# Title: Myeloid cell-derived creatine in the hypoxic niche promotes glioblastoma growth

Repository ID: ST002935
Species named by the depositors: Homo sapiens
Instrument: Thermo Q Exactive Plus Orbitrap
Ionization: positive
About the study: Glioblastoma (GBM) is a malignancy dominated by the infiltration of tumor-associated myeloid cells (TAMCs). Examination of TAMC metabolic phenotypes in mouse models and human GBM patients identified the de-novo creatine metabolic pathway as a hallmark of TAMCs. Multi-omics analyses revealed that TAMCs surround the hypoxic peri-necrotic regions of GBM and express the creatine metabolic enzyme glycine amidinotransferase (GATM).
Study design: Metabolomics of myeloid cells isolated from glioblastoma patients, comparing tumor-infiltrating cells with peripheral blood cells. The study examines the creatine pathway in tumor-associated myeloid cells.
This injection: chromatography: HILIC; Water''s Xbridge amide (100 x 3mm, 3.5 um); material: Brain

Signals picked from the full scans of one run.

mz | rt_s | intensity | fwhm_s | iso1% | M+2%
158.0811 | 226 | 2.5e5 | 27 | - | -
151.0865 | 226 | 2.3e5 | 43 | - | -
244.1906 | 228 | 2.2e6 | 6 | - | -
542.2873 | 228 | 1.4e6 | 6 | - | -
63.1469 | 228 | 1.2e6 | 10 | - | -
524.2772 | 228 | 1.2e6 | 6 | - | -
344.2279 | 228 | 1.1e6 | 27 | 17 | -
409.3421 | 228 | 1.1e6 | 10 | - | -
566.3443 | 228 | 9.7e5 | 8 | - | -
356.2427 | 228 | 6.6e5 | 8 | - | -
600.3299 | 228 | 4.5e5 | 8 | - | -
314.2323 | 230 | 9.7e5 | 8 | - | -
433.1982 | 230 | 7.7e5 | 14 | - | -
369.2034 | 230 | 5.2e5 | 14 | - | -
388.2691 | 230 | 4.6e5 | 8 | - | -
584.2978 | 230 | 3.8e5 | 10 | - | -
305.1569 | 230 | 3.8e5 | 29 | - | -
287.1754 | 230 | 3.1e5 | 20 | - | -
246.2063 | 230 | 2.5e5 | 12 | - | -
182.0318 | 230 | 2.0e5 | 31 | - | -
172.0967 | 232 | 1.1e6 | 18 | - | -
206.0773 | 232 | 8.1e5 | 39 | - | -
197.1284 | 232 | 7.9e5 | 27 | - | -
184.0968 | 232 | 5.7e5 | 24 | - | -
453.2956 | 232 | 5.4e5 | 14 | - | -
601.3339 | 232 | 4.6e5 | 16 | 63 | -
558.2803 | 232 | 4.5e5 | 8 | - | -
139.1229 | 232 | 4.5e5 | 22 | - | -
185.0920 | 232 | 4.4e5 | 35 | - | -
241.0494 | 232 | 3.9e5 | 33 | - | -
230.1152 | 232 | 3.7e5 | 33 | - | -
618.3600 | 232 | 3.2e5 | 14 | - | -
176.0917 | 232 | 2.9e5 | 16 | - | -
183.0614 | 232 | 2.9e5 | 20 | - | -
217.0567 | 232 | 1.6e5 | 16 | - | -
175.1190 | 232 | 1.2e5 | 18 | - | -
249.0830 | 232 | 1.1e5 | 16 | - | -
183.1492 | 234 | 2.2e6 | 22 | 11 | -
334.1758 | 234 | 1.5e6 | 26 | 21 | -
136.9401 | 234 | 1.3e6 | 16 | - | -
328.2228 | 234 | 6.3e5 | 12 | - | -
276.1229 | 234 | 5.4e5 | 24 | - | -
279.1700 | 234 | 4.6e5 | 41 | - | -
314.0787 | 234 | 3.3e5 | 10 | - | -
140.0016 | 234 | 2.2e5 | 27 | - | -
287.0386 | 234 | 1.9e5 | 14 | - | -
524.2976 | 234 | 1.7e5 | 10 | - | -
437.3007 | 234 | 1.5e5 | 10 | - | -
429.2956 | 234 | 1.2e5 | 12 | - | -
208.0750 | 234 | 1.0e5 | 31 | - | -
109.0760 | 234 | 9.0e4 | 20 | - | -
321.1307 | 236 | 1.6e6 | 29 | 13 | 7
358.2585 | 236 | 1.2e6 | 12 | 21 | -
222.0549 | 236 | 1.0e6 | 37 | - | -
307.1359 | 236 | 2.4e5 | 12 | - | -
225.0720 | 236 | 2.4e5 | 31 | - | -
146.0600 | 236 | 2.4e5 | 20 | - | -
301.1867 | 236 | 1.7e5 | 24 | - | -
282.1463 | 236 | 1.6e5 | 20 | - | -
318.1808 | 236 | 1.4e5 | 37 | - | -
272.1856 | 236 | 1.3e5 | 8 | - | -
386.1473 | 236 | 1.1e5 | 14 | - | -
240.1342 | 236 | 8.5e4 | 14 | - | -
300.2014 | 238 | 1.8e6 | 22 | 11 | -
302.2435 | 238 | 8.1e5 | 16 | 16 | -
310.2010 | 238 | 8.0e5 | 16 | 20 | -
231.0722 | 238 | 6.9e5 | 18 | - | -
348.1913 | 238 | 2.8e5 | 14 | - | -
267.2066 | 238 | 2.7e5 | 24 | - | -
237.9788 | 238 | 1.9e5 | 37 | - | -
406.2442 | 238 | 1.9e5 | 10 | - | -
166.0515 | 238 | 1.9e5 | 27 | - | -
336.2166 | 238 | 1.3e5 | 16 | - | -
262.1074 | 238 | 1.3e5 | 29 | - | -
213.1596 | 238 | 1.1e5 | 86 | - | -
166.0546 | 238 | 8.4e4 | 29 | - | -
97.0396 | 238 | 7.8e4 | 16 | - | -
239.1488 | 240 | 2.4e6 | 20 | 10 | -
297.2017 | 240 | 3.5e5 | 18 | - | -
182.0812 | 240 | 2.7e5 | 31 | - | -
227.1753 | 240 | 2.4e5 | 20 | - | -
183.1128 | 240 | 2.3e5 | 27 | - | -
167.0484 | 240 | 2.2e5 | 39 | - | -
262.2013 | 240 | 1.5e5 | 20 | - | -
156.0402 | 240 | 1.1e5 | 29 | - | -
136.0757 | 240 | 1.1e5 | 10 | - | -
304.1653 | 240 | 1.0e5 | 12 | - | -
124.0756 | 240 | 9.1e4 | 14 | - | -
184.0454 | 240 | 9.0e4 | 18 | - | -
212.1491 | 242 | 9.8e5 | 22 | 8 | -
309.2169 | 242 | 4.5e5 | 20 | - | -
146.0811 | 242 | 4.5e5 | 35 | - | -
253.1757 | 242 | 2.6e5 | 14 | - | -
288.2279 | 242 | 2.4e5 | 22 | - | -
225.0293 | 242 | 1.9e5 | 20 | - | -
111.0916 | 242 | 1.8e5 | 22 | - | -
533.3256 | 242 | 1.6e5 | 18 | - | -
230.1750 | 242 | 1.2e5 | 27 | - | -
469.2907 | 242 | 1.1e5 | 22 | - | -
156.1382 | 242 | 1.0e5 | 18 | - | -
150.0553 | 242 | 6.2e4 | 16 | - | -
138.0913 | 244 | 5.1e5 | 27 | - | -
174.1488 | 244 | 3.4e5 | 24 | - | -
229.1182 | 244 | 3.4e5 | 110 | - | -
141.1022 | 244 | 2.2e5 | 22 | - | -
289.1255 | 244 | 2.1e5 | 14 | - | -
279.1336 | 244 | 1.6e5 | 24 | - | -
214.1266 | 244 | 1.4e5 | 59 | - | -
123.9406 | 244 | 1.4e5 | 22 | - | -
393.2855 | 244 | 1.4e5 | 43 | - | -
618.3379 | 244 | 1.1e5 | 22 | - | -
229.0965 | 244 | 1.0e5 | 8 | - | -
197.1648 | 244 | 9.8e4 | 24 | - | -
144.0655 | 244 | 9.4e4 | 12 | - | -
123.0915 | 244 | 8.9e4 | 10 | - | -
196.1331 | 244 | 7.1e4 | 39 | - | -
170.0811 | 246 | 1.4e6 | 24 | 12 | -
261.1308 | 246 | 9.8e5 | 31 | 11 | -
139.9146 | 246 | 8.6e5 | 20 | - | -
188.0665 | 246 | 5.7e5 | 27 | - | -
125.1072 | 246 | 5.1e5 | 27 | - | -
199.1077 | 246 | 4.6e5 | 35 | - | -
180.1091 | 246 | 3.3e5 | 16 | - | -
298.2008 | 246 | 2.8e5 | 18 | - | -
141.9127 | 246 | 1.1e5 | 18 | - | -
215.1389 | 246 | 1.0e5 | 12 | - | -
197.0920 | 246 | 9.1e4 | 27 | - | -
182.0924 | 246 | 8.4e4 | 20 | - | -
277.1258 | 246 | 8.4e4 | 18 | - | -
112.0504 | 246 | 7.0e4 | 24 | - | -
231.1338 | 248 | 8.9e5 | 27 | - | -
123.0496 | 248 | 7.0e5 | 22 | - | -
667.3209 | 248 | 2.6e5 | 16 | - | -
155.0814 | 248 | 2.5e5 | 49 | - | -
167.0814 | 248 | 2.0e5 | 37 | - | -
240.8661 | 248 | 1.6e5 | 18 | - | -
344.2542 | 248 | 1.5e5 | 75 | - | -
152.0540 | 248 | 1.3e5 | 29 | - | -
152.0705 | 248 | 1.2e5 | 31 | - | -
185.1284 | 248 | 1.2e5 | 18 | - | -
419.3149 | 248 | 1.1e5 | 35 | - | -
246.1195 | 250 | 4.0e5 | 18 | - | -
296.1350 | 250 | 2.8e5 | 18 | - | -
273.1597 | 250 | 2.0e5 | 31 | - | -
434.2437 | 250 | 1.2e5 | 73 | - | -
146.9803 | 250 | 1.1e5 | 100 | - | -
175.1077 | 250 | 1.1e5 | 45 | - | -
183.0916 | 250 | 9.4e4 | 31 | - | -
285.2283 | 250 | 9.1e4 | 37 | - | -
193.1563 | 250 | 8.9e4 | 22 | - | -
266.1497 | 250 | 6.5e4 | 12 | - | -
217.1045 | 252 | 9.4e5 | 43 | 9 | -
300.1916 | 252 | 4.8e5 | 27 | - | -
484.1855 | 252 | 1.7e5 | 28 | - | -
430.2794 | 252 | 1.4e5 | 27 | - | -
364.3418 | 252 | 1.4e5 | 47 | - | -
185.1648 | 252 | 1.3e5 | 43 | - | -
225.1345 | 252 | 1.3e5 | 33 | - | -
537.2596 | 254 | 8.0e5 | 29 | 35 | -
123.0625 | 254 | 3.3e5 | 29 | - | -
173.1284 | 254 | 2.4e5 | 194 | - | -
165.0851 | 254 | 1.7e5 | 20 | - | -
569.3937 | 254 | 1.3e5 | 29 | - | -
156.1019 | 254 | 1.3e5 | 61 | - | -
148.0426 | 254 | 1.2e5 | 31 | - | -
241.1542 | 254 | 9.5e4 | 22 | - | -
497.2639 | 254 | 8.7e4 | 14 | - | -
181.1336 | 254 | 8.5e4 | 26 | - | -
225.1889 | 254 | 6.1e4 | 63 | - | -
127.0864 | 256 | 1.9e6 | 8 | - | -
233.0784 | 256 | 1.9e6 | 47 | 9 | 9
124.0523 | 256 | 1.4e6 | 33 | 7 | 24
169.1334 | 256 | 9.8e5 | 55 | 14 | -
140.0705 | 256 | 4.4e5 | 24 | - | -
168.1230 | 256 | 3.4e5 | 31 | - | -
242.1385 | 256 | 2.1e5 | 27 | - | -
231.1127 | 256 | 1.5e5 | 57 | - | -
119.0603 | 256 | 1.5e5 | 18 | - | -
232.1372 | 256 | 1.4e5 | 31 | - | -
193.1335 | 256 | 1.4e5 | 47 | - | -
224.1392 | 256 | 1.2e5 | 33 | - | -
234.9170 | 256 | 1.2e5 | 18 | - | -
104.9922 | 256 | 1.2e5 | 8 | - | -
230.1022 | 256 | 7.3e4 | 16 | - | -
123.0612 | 258 | 5.9e5 | 16 | - | -
80.0494 | 258 | 2.4e5 | 33 | - | -
79.0412 | 258 | 1.6e5 | 12 | - | -
123.0723 | 258 | 1.3e5 | 20 | - | -
434.3122 | 258 | 1.3e5 | 28 | - | -
141.0658 | 258 | 1.2e5 | 47 | - | -
284.1604 | 258 | 1.2e5 | 31 | - | -
164.0917 | 258 | 9.1e4 | 47 | - | -
100.0869 | 258 | 7.7e4 | 25 | - | -
164.0818 | 259 | 1.6e6 | 33 | - | -
123.0503 | 259 | 1.3e6 | 16 | - | -
189.0522 | 259 | 5.8e5 | 37 | - | -
151.0964 | 259 | 5.1e5 | 39 | - | -
138.9383 | 259 | 2.8e5 | 31 | - | -
123.0404 | 259 | 2.2e5 | 16 | - | -
173.0784 | 259 | 1.8e5 | 41 | - | -
